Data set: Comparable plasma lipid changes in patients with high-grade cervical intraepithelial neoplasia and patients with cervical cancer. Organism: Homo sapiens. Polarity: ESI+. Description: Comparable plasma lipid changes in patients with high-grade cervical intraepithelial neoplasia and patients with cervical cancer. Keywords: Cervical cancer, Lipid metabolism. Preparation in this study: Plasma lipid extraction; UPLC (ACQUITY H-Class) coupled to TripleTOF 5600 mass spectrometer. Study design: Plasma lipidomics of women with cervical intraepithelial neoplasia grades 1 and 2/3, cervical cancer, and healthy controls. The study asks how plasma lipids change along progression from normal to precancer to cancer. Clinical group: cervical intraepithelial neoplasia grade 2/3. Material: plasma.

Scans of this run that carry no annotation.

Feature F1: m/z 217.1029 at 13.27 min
98.980 : 9 | 111.119 : 9 | 129.133 : 9 | 155.066 : 9 | 157.025 : 9 | 158.013 : 61 | 158.020 : 13 | 217.100 : 65 | 217.106 : 100

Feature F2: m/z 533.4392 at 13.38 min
143.017 : 17 | 329.219 : 11 | 330.214 : 22 | 516.383 : 17 | 516.396 : 39 | 516.409 : 100 | 516.415 : 67 | 516.421 : 50 | 516.437 : 39 | 533.438 : 39 | 533.445 : 55

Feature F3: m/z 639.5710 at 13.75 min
339.285 : 13 | 339.290 : 26 | 339.295 : 21 | 340.293 : 21 | 604.518 : 30 | 604.531 : 30 | 604.538 : 34 | 604.549 : 43 | 622.551 : 17 | 639.566 : 100 | 639.580 : 86

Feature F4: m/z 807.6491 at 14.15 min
787.648 : 54 | 787.656 : 100 | 787.668 : 59 | 787.676 : 23 | 787.696 : 20 | 807.644 : 79 | 807.652 : 71

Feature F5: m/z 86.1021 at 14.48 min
58.064 : 6 | 58.071 : 12 | 58.075 : 6 | 69.071 : 6 | 86.099 : 100 | 86.102 : 69

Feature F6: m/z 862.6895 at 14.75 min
721.656 : 8 | 844.574 : 8 | 845.748 : 8 | 856.726 : 8 | 862.687 : 47 | 862.695 : 100

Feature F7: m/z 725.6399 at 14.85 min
59.060 : 14 | 725.640 : 100

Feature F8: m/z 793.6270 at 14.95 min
672.619 : 22 | 793.626 : 97 | 793.634 : 100

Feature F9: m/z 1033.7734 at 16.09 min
1033.675 : 9 | 1033.739 : 24 | 1033.752 : 29 | 1033.770 : 33 | 1033.780 : 29 | 1033.807 : 19 | 1033.816 : 14 | 1033.839 : 38 | 1033.857 : 100 | 1033.879 : 86 | 1033.893 : 24 | 1033.998 : 14

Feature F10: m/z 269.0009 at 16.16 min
104.989 : 28 | 104.993 : 33 | 186.994 : 89 | 186.998 : 44 | 187.031 : 23 | 251.971 : 28 | 269.003 : 100

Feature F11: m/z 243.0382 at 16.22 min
113.057 : 14 | 124.973 : 18 | 141.993 : 23 | 141.998 : 27 | 165.993 : 14 | 183.016 : 41 | 183.022 : 100 | 183.029 : 32 | 184.988 : 18 | 187.152 : 14 | 243.040 : 72

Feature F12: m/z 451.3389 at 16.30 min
59.061 : 28 | 59.068 : 28 | 60.065 : 18 | 451.333 : 82 | 451.339 : 100
